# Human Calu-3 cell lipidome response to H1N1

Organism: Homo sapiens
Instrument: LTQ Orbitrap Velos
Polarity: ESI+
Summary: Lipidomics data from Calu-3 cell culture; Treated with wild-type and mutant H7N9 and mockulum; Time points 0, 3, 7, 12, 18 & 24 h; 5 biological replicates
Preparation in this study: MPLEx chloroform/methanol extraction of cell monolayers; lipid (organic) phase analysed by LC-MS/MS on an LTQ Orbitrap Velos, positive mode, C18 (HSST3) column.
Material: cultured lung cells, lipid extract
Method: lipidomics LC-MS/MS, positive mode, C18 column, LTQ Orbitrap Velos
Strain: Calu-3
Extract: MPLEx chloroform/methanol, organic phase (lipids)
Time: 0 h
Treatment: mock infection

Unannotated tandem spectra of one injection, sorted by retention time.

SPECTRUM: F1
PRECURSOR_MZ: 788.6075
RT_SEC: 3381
        mz  intensity
  184.0325        100
  185.0500         49
  262.2392         10
  464.5517          4
  504.1703          9
  505.2777          2
  603.6133          3
  604.4200          9
  642.7732          4
  647.5253         11
  668.5784          9
  669.9440          4
  729.6165         21
//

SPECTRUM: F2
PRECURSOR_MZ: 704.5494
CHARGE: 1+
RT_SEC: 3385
        mz  intensity
   95.0855          5
   97.1017          2
  109.1011          4
  121.1009          2
  135.1166          4
  149.1321          2
  184.0730         24
  248.2453          2
  266.2602          3
  266.2844          7
  267.2867          6
  268.2884          2
  313.2737          3
  314.2772          5
  315.2786          3
  339.2892         57
  340.2926        100
  341.2957         60
  364.2614         11
  365.2639         14
  366.2675          7
//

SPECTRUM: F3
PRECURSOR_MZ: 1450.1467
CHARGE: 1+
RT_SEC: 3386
        mz  intensity
  605.8063          8
  606.7375          9
  612.5271          7
  703.5117          5
  704.5624          9
  706.4789          5
  718.7671         15
  721.0557          4
  725.0002          2
  730.7073         31
  732.7859          4
  744.4521          5
  745.5239         10
  746.7222        100
  747.6777         44
  748.7451         32
  833.4584          4
  843.4008          9
  889.8071          5
  927.5469         13
  929.7085         21
  930.6444         17
 1043.2595          2
 1268.2533          4
 1390.5344         12
//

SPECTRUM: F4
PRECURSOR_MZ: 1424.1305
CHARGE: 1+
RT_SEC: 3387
        mz  intensity
  364.4173         19
  539.5959          7
  579.5657         11
  678.6129          8
  704.8980          9
  720.6151        100
  721.5645         25
  722.6506         78
 1165.8307         18
//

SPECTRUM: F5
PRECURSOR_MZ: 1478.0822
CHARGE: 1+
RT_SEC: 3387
        mz  intensity
  339.3857          4
  364.2392         10
  385.3727         12
  392.3458         18
  393.0971          4
  635.5642          8
  702.6893         15
  718.5730         15
  720.6758         46
  732.6472         94
  733.7341         12
  734.6637         12
  744.6856         13
  745.7100         11
  746.7239        100
  747.6277          5
  758.6457         40
  759.7336          6
  760.6835         34
  772.7691          9
  776.5297         95
  929.9675          8
  940.4502          3
  941.7446          5
  952.8314         10
  998.8184          5
 1117.5426          6
 1419.2172          6
//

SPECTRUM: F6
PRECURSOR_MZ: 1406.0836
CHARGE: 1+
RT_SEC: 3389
        mz  intensity
  339.3361         10
  340.3560          8
  348.3988          3
  364.3415         34
  365.2348         17
  366.1891          5
  544.7910          4
  561.5873          3
  562.6783         15
  563.7486          8
  684.7957          3
  685.7151         11
  702.6331         38
  703.5343        100
  704.6691         46
  705.6530          3
  924.8069          5
  925.7621         17
  926.4604         11
  927.0618         12
 1263.9873          3
//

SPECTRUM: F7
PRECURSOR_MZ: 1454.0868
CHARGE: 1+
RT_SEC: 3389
        mz  intensity
  389.4289          5
  706.5694         10
  707.6083          4
  718.7124          4
  719.6456          8
  720.6052        100
  721.5466         28
  722.7357         17
  732.6826         30
  733.7300         38
  734.7044         39
  735.9092          6
  746.5995         13
  747.6152         25
  748.6438         12
  751.8772          8
  752.6810          6
  760.5229          8
  838.4158          6
  857.6884          3
  903.5466          3
  905.1797          4
  915.6356          4
  916.7495          4
  917.8923         11
  950.9218          3
 1093.2245          6
 1394.2312         13
//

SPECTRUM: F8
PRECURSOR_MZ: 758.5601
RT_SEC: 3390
        mz  intensity
  184.0308         86
  185.1640          3
  295.2430          2
  448.3894          2
  617.6271        100
  618.5405          4
  634.7001          3
  635.5642          4
  699.5818         27
//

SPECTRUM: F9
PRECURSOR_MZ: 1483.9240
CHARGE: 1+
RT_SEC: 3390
        mz  intensity
  104.1066         10
  106.8847          7
  128.1026          7
  147.0840          6
  184.0729        100
  185.0772         13
  186.0769         10
  280.3126          5
  290.2702          6
  308.9904          6
  368.3558          6
  403.9640          6
  433.1750          5
  464.3458         10
  541.7508          5
  577.0986          6
  577.5316          6
  839.3871          6
  959.9142          8
  980.0097          6
 1111.9612          6
 1112.1140          6
 1208.2533          6
 1233.4574          7
 1268.7676          7
 1297.7051         25
 1303.2412          7
 1352.8408          7
//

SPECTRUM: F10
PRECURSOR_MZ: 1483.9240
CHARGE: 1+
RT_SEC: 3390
        mz  intensity
  464.5500          9
  679.5959         11
  720.6621         15
  721.6984         22
  722.8795         11
  732.7778          8
  737.7030          8
  740.6194          8
  748.6314         11
  760.9357          7
  762.7112         20
  763.5735         17
  766.5765         13
  848.7778          7
  922.0938         11
  923.9379          8
  947.6141         41
  948.6052         23
 1065.0057          9
 1065.8379         10
 1111.4255         22
 1112.0513         25
 1124.8097        100
 1196.9109          8
 1244.8274         15
 1356.7163         10
 1425.0570          7
 1426.2808          7
//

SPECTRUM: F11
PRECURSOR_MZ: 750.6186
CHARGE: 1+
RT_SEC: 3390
        mz  intensity
  124.9999          3
  184.0731        100
  185.0768         44
  186.0775         44
  187.0811         10
//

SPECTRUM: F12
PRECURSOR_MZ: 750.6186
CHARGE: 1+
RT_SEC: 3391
        mz  intensity
  184.0504        100
  185.0224         54
  186.1000         60
  187.0159          9
  188.0445          3
  299.0922          4
  390.4236          5
  430.4365          3
  566.5192          4
  626.6401          6
  627.6957          5
  652.6663          5
  653.6956          8
  668.3519          2
  669.4170         16
  670.1888          2
  707.5487         10
  720.7096          5
  726.8862         10
  732.6824         13
//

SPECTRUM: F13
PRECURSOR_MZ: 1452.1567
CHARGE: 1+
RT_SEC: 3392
        mz  intensity
  510.3372          2
  706.6238         31
  707.6873         12
  708.6199          7
  718.6166         12
  720.6377         82
  721.6474         12
  732.5963        100
  733.7037         12
  734.6531         26
  735.4900          2
  745.5474          6
  746.6434         45
  747.6385         22
  760.6637         23
  761.9452          2
  830.5323          4
  852.2141          4
  856.9832          5
  903.8092          8
  915.8469          7
  929.7739          4
  930.8699          5
 1393.2477          4
 1418.2506          7
//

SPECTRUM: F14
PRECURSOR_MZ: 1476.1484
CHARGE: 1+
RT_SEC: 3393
        mz  intensity
  629.7744         14
  706.5100         12
  718.6830         31
  720.5604          8
  730.6754         86
  732.7061         86
  734.7456          6
  744.6089         64
  746.6628        100
  756.5807         29
  758.6936         50
  760.8965          4
  772.4042          9
  829.8298          4
  841.8596         13
  854.5291          8
  897.8656         17
  915.4386          7
  927.6842         15
  938.1764          6
  953.7286          8
 1043.8503          4
 1291.7115          3
 1457.9562         18
 1467.3289         11
//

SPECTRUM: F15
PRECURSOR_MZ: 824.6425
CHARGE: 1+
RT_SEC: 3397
        mz  intensity
  184.0848        100
  184.8977         16
  186.0818          8
  262.0400          7
  683.8925         12
  750.8523         22
  765.2640         50
  798.5977          5
  811.1571          3
//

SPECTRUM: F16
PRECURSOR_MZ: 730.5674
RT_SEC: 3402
        mz  intensity
  184.0730         59
  266.2558          3
  292.2996          3
  293.3021          3
  294.3040          2
  339.2888         65
  340.2923        100
  341.2954         59
  390.2765          9
  391.2799         19
  392.2821         10
//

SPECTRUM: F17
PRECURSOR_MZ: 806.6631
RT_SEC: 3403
        mz  intensity
  184.1333         27
  217.9850          5
  570.5177          6
  581.7507         20
  623.7054         21
  624.6216         14
  626.8396         58
  644.7252         20
  669.4568         24
  746.3419         11
  747.6200        100
  749.3120         28
  770.7294         11
  781.1859         14
  789.4768         12
//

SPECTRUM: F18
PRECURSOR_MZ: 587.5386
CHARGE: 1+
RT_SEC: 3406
        mz  intensity
  125.0734         10
  137.0746         11
  189.0961          7
  264.3336         23
  275.2794         20
  527.2832          6
  558.2905          5
  569.5085         12
  570.5929         29
  584.1976         24
  587.5314        100
//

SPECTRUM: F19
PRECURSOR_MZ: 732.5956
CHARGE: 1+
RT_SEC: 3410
        mz  intensity
  463.0650          9
  464.3156         17
  608.7499         17
  612.7762          9
  634.6530        100
  635.5126         28
  706.8352         10
  723.3500          2
//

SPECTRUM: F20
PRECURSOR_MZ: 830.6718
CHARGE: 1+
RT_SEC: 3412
        mz  intensity
  183.9944         35
  184.9909         38
  305.1363         52
  545.3280         26
  549.4277         39
  577.5304         17
  703.3662         11
  708.5332         57
  771.5426         44
  774.6321         19
  787.5442        100
  798.7007         39
  803.3273         79
  810.6271         59
  813.6740         69
//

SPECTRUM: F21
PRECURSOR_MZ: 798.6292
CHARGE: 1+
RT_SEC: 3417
        mz  intensity
  184.0344        100
  185.0685         17
  186.0800          8
  349.0204          8
  472.8890         12
  475.2923          5
  485.0107          7
  502.4697          4
  510.8167          3
  561.9105          7
  591.4658          8
  657.8760         13
  675.6702         12
  739.6372         38
  749.6847         16
  755.6151         83
  780.7927         22
  790.3143          5
//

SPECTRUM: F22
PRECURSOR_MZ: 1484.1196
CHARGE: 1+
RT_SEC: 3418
        mz  intensity
   99.1253          5
  115.9167          6
  184.0731        100
  185.0760         18
  186.0791          7
  206.1491          6
  399.9259          6
  457.7397          5
  470.0762          6
  567.4014          6
  668.8010          7
 1183.3497          8
 1207.0741          6
 1211.4830          7
 1263.0291         15
 1298.5454         17
 1336.9896          7
 1352.0896          7
//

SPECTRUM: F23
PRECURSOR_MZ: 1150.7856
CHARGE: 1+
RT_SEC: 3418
        mz  intensity
  104.1070         35
  184.0730        100
  194.9637          5
  198.0885         21
  210.1979          4
  212.2055          5
  368.9799         21
  369.9827         10
  395.2013          5
  464.3485         35
  490.3670          8
  518.3419          5
  528.2452         15
  599.1936          5
  632.5273          5
  683.2279          4
  711.4277          6
  724.8386          6
  735.8483          5
  752.7689          5
  755.2535          6
  771.6519          6
  945.8365          5
  951.0755          5
  977.4088          5
  981.6514          6
 1101.4692          5
 1103.8536          7
//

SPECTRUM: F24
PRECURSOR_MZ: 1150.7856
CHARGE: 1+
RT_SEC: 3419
        mz  intensity
  464.5178          3
  537.5403         19
  563.6761         16
  747.6919         13
  778.0250        100
  869.2163         61
  882.9449         20
  883.6514         33
  986.8353          5
 1004.6479         26
 1012.4592          8
 1018.6537         27
 1079.5293         12
 1091.8658         13
 1103.7061         17
//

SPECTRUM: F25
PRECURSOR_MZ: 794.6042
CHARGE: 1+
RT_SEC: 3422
        mz  intensity
  184.0374         30
  472.5709          3
  490.4046          3
  526.4630          5
  530.3230          2
  611.4747          5
  735.6465        100
//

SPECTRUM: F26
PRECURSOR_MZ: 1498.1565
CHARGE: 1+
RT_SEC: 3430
        mz  intensity
  541.2608          9
  715.9381         10
  721.5431          8
  723.2086          7
  746.7280         25
  747.6754         17
  748.7481        100
  749.6448         39
  750.8517         22
  751.6261          3
  760.6924          4
  761.7727          6
  762.8147         11
  765.4780          6
  768.9846          5
  776.9700          9
  778.6029         10
  788.7062          8
  841.9340          7
  849.6295         12
  915.6254          2
  931.8972          5
  933.5940         21
  934.8926         10
 1125.4614         37
 1132.6021          5
 1137.9430         22
 1462.0005         14
//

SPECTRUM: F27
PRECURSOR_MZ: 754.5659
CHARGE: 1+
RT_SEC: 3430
        mz  intensity
  361.3145         14
  362.2525         25
  363.2495         15
  390.3932          3
  392.2961         74
  393.2833        100
  394.2772         56
  613.5609         14
  695.5741          4
  735.7089         12
  736.6792         28
//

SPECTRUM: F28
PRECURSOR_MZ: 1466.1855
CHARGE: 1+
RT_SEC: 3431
        mz  intensity
  718.6092          3
  719.8762          8
  720.6124         87
  721.6138          4
  734.6312         14
  745.7057          2
  746.6191        100
  747.5974          9
  748.6760          2
  760.6041         14
  903.7124          6
  929.5891          8
 1407.1504          6
//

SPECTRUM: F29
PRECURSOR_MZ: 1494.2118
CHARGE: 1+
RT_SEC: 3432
        mz  intensity
  720.6415          7
  721.6833          6
  746.6392         81
  747.6335        100
  748.6248         24
  760.6797         12
  761.6725         15
  762.7874          4
  772.6749          6
  773.6602         10
  774.7968          3
  929.6910          6
  930.7236          9
  931.6903          3
 1434.3051          5
 1435.2937          3
//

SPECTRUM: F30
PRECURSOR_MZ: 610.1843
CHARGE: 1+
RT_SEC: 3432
        mz  intensity
  149.0448         23
  167.0553          5
  221.0843         37
  225.0425          4
  239.0949         15
  266.9990          8
  281.0510         21
  285.0096         47
  299.0615         24
  326.9652          2
  344.9765          7
  355.0700        100
  400.9844         16
  415.0367          9
  418.9948          9
//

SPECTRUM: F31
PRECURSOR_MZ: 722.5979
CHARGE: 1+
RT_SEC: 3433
        mz  intensity
  184.0416        100
  185.0002         36
  186.0206         13
  705.5520          3
//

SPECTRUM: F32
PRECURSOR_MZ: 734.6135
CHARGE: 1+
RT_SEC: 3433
        mz  intensity
  294.2750        100
  295.3602         15
  430.3671          2
  448.3846          6
//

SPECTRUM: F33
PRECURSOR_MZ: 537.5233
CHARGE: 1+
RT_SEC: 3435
        mz  intensity
  113.0661          6
  127.1351         18
  139.0225          5
  151.1149          4
  155.1791         32
  165.1051          2
  183.1845          3
  225.2855         43
  239.2086          7
  263.2567          7
  267.2952          4
  281.1890        100
  282.3483          4
  297.2875         30
  504.2969          3
  520.2089         45
//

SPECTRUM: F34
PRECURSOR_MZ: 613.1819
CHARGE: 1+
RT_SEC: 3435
        mz  intensity
  149.0446         53
  151.0414         15
  221.0841         51
  222.0844         31
  223.0802         23
  224.0815         12
  239.0946         21
  240.0945         15
  241.0908         12
  281.0502         17
  282.0512         19
  283.0474         19
  285.0090         40
  286.0099         41
  287.0068         44
  288.0071         21
  299.0612         22
  300.0620         19
  301.0590         21
  302.0595         13
  355.0696         39
  356.0704         80
  357.0674         93
  358.0675        100
  402.9821         17
  403.9825         23
  418.0342         13
  421.9926         15
//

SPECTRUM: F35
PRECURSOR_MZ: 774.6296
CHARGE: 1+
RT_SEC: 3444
        mz  intensity
  184.0115        100
  184.9894         25
  186.1009          9
  731.6047         11
//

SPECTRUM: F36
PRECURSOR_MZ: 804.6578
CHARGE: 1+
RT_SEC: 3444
        mz  intensity
   93.0413          4
   95.0850          4
  142.1231          5
  150.0638          4
  160.2020          4
  184.0729        100
  186.0791          6
  249.7886          4
  258.9983          4
  374.8773          5
  387.2887         36
  418.3092         11
  421.5070          4
  476.4242          4
  488.6594          4
  495.2446          6
  496.2415          5
  711.2611          4
  780.1135          4
//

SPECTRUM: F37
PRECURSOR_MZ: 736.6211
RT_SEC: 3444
        mz  intensity
  166.0499          3
  184.0059        100
  185.0503         23
  186.0669         17
  294.2670          4
  313.1928          3
  453.1799          2
  479.7078          3
  480.4390          3
  483.6757          3
  484.4423          3
  538.4958          3
  539.5617         12
  555.6605          3
  556.9417         10
  557.5829         24
  589.7835          5
  590.6165         43
  591.5746          5
  611.7299         12
  612.6112         52
  613.7116         13
  624.2794          2
  639.5284          3
  656.2113          7
  663.4303          6
  677.4009          5
  719.6489          4
//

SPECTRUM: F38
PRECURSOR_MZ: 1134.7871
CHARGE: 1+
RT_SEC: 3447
        mz  intensity
  297.2657          4
  389.1927          4
  529.9929          8
  606.8257         18
  630.6290          5
  648.7078          3
  680.5905          8
  720.1399          5
  723.6467          9
  761.7794          5
  768.7714         11
  810.7760         15
 1022.9308         14
 1046.9138          8
 1098.9248         11
 1105.5225         11
 1116.8311        100
//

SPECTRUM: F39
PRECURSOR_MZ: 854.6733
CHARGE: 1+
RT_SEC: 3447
        mz  intensity
  184.0786         39
  248.8430          6
  294.1606         12
  311.3875          6
  407.2084          7
  410.3630          6
  420.2472          7
  452.4327          7
  464.3421         22
  467.2852         10
  476.3340          7
  482.4538          7
  490.4748         28
  566.6835          9
  589.7073          8
  605.7825         28
  669.7174         10
  671.6055         25
  673.4692          8
  713.6051          8
  735.9073         14
  758.3251         13
  767.4645         22
  794.5497         12
  795.6146        100
  836.9052         38
  837.6569         28
  850.1594         11
//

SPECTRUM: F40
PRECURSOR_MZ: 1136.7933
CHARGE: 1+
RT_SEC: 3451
        mz  intensity
  371.0923         11
  431.8536         10
  525.4417         25
  527.1389          4
  563.7521          9
  632.7795         16
  720.6077          5
  747.6831         15
  764.6897         22
  773.8398         14
  778.6161         27
  789.4795         13
  824.9120         21
  855.7229         76
  868.8418         24
  882.7689         36
  957.8019         16
  991.7085          6
  993.7963          6
 1037.8762         11
 1079.3820          6
 1083.0857         11
 1092.8915         18
 1118.8623        100
 1127.2196         21
//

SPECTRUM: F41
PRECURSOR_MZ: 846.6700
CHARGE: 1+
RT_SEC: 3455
        mz  intensity
  184.0088         38
  400.4293          2
  464.3156         15
  465.5460          2
  490.3001          7
  534.5310          4
  554.1490          3
  594.3691          2
  608.2092          3
  620.6057          4
  639.7437          4
  661.6708          3
  663.7167          2
  687.6764          2
  688.7220          3
  705.6675         71
  706.5968          2
  723.5629          3
  748.6614          4
  760.7231          2
  785.7278          3
  786.7303         19
  787.6362        100
  818.6643          3
  828.7629          2
//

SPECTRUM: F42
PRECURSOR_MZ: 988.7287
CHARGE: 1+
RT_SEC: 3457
        mz  intensity
  380.0332          7
  426.1721         25
  450.2516         27
  511.5646         26
  617.0090         27
  664.6896         67
  684.2461         67
  835.9633         97
  842.5367         59
  847.7900         53
  895.7827        100
  918.3715         36
  928.2697         29
  960.7999         49
//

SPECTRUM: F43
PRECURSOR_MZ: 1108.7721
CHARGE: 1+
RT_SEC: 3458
        mz  intensity
  414.1198         26
  458.5098         26
  481.4564         31
  504.2821         17
  532.4960         21
  572.2968         19
  575.4304         11
  614.6517         21
  622.8793         32
 1048.5751         54
 1064.6302         18
 1076.7070         28
 1091.9302        100
//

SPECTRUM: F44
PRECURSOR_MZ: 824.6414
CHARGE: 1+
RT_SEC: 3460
        mz  intensity
  184.0257        100
  185.1012         22
  186.0801          5
  262.0357          4
  514.5841          3
  537.5200          4
  541.1290          4
  567.3159          4
  641.6193          5
  642.6767          2
  661.8845          2
  711.3002          3
  765.5853         13
  789.8530          3
  824.6415         27
//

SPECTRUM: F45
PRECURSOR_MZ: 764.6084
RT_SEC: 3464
        mz  intensity
  184.0470         35
  185.0179          9
  245.1080          2
  262.2211         41
  264.2448          3
  483.1552          2
  501.1665          2
  572.6088          5
  581.4215          2
  584.5891        100
  585.5312          5
  586.7217         17
  602.6606         22
  622.5429          3
  666.6791          8
  721.7007          2
//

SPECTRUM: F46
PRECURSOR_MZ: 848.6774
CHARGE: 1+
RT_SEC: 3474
        mz  intensity
  184.0661        100
  310.1897          6
  450.4063          6
  478.5135         16
  508.7180          4
  547.6869          6
  561.2743         11
  563.3942          4
  566.0962          6
  651.7755         10
  654.5052          3
  665.4437         10
  666.6606          3
  667.5347          8
  670.2690          6
  717.6359          7
  721.5194         12
  735.0378         14
  746.2694          3
  787.7788          6
  789.3905         16
  790.5637         13
  816.2952          9
  821.8041          7
  827.0339          4
//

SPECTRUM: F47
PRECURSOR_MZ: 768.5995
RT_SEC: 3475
        mz  intensity
  184.1041          5
  502.2192          5
  563.6960          3
  585.6257          3
  627.6765         15
  645.5400          5
  709.5483        100
  725.6171         24
//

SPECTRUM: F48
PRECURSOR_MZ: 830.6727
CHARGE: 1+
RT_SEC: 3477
        mz  intensity
  184.0907        100
  185.0995          7
  198.1333          9
  309.3854         29
  310.1833         23
  336.3153         11
  444.3895          8
  453.0470         10
  489.2065         20
  490.3414         29
  491.4008          9
  492.2833         29
  498.4758         15
  503.1606          7
  504.1859         14
  522.4489          6
  544.3718         15
  545.2331         15
  546.4346         25
  646.0690         15
  647.7040         11
  701.4395         21
  707.6493         25
  732.6351         13
  757.5574         17
  771.7913         16
  794.8326         11
  813.2990         58
//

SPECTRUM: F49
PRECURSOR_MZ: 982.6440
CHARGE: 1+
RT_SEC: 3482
        mz  intensity
  260.1863         27
  346.1252         41
  372.1745         62
  422.2954         58
  481.3250         86
  605.6896         22
  638.6958         92
  639.8807         84
  640.7283         76
  646.3281         62
  673.7554         52
  699.1703         22
  751.7572         44
  811.0044         67
  859.4268         26
  898.5673         18
  925.5947         35
  935.9500         57
  954.6250         47
  963.2776        100
  964.0615         33
  965.6704         53
//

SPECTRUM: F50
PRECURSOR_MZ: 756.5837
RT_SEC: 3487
        mz  intensity
   97.1014          2
  135.1175          3
  146.9818         28
  184.0731        100
  295.3152          2
  363.2897         25
  364.2925         41
  365.2960         26
  391.3196         11
  392.3238         22
  393.3283         16
  490.1817          3
  551.5419         27
  573.4546          3
  573.5322          7
  615.5690          7
  697.5143         79
  756.5886         24
//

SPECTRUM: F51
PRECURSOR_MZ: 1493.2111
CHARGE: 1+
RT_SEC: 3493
        mz  intensity
  720.6245         16
  721.6709          6
  734.6709          4
  746.6349        100
  747.6091         38
  748.4946          3
  760.6566         17
  761.6549          6
  772.6707         18
  773.6649          8
  786.6630          3
  929.7114          8
  930.6321          3
 1433.1469          4
 1434.2411          3
//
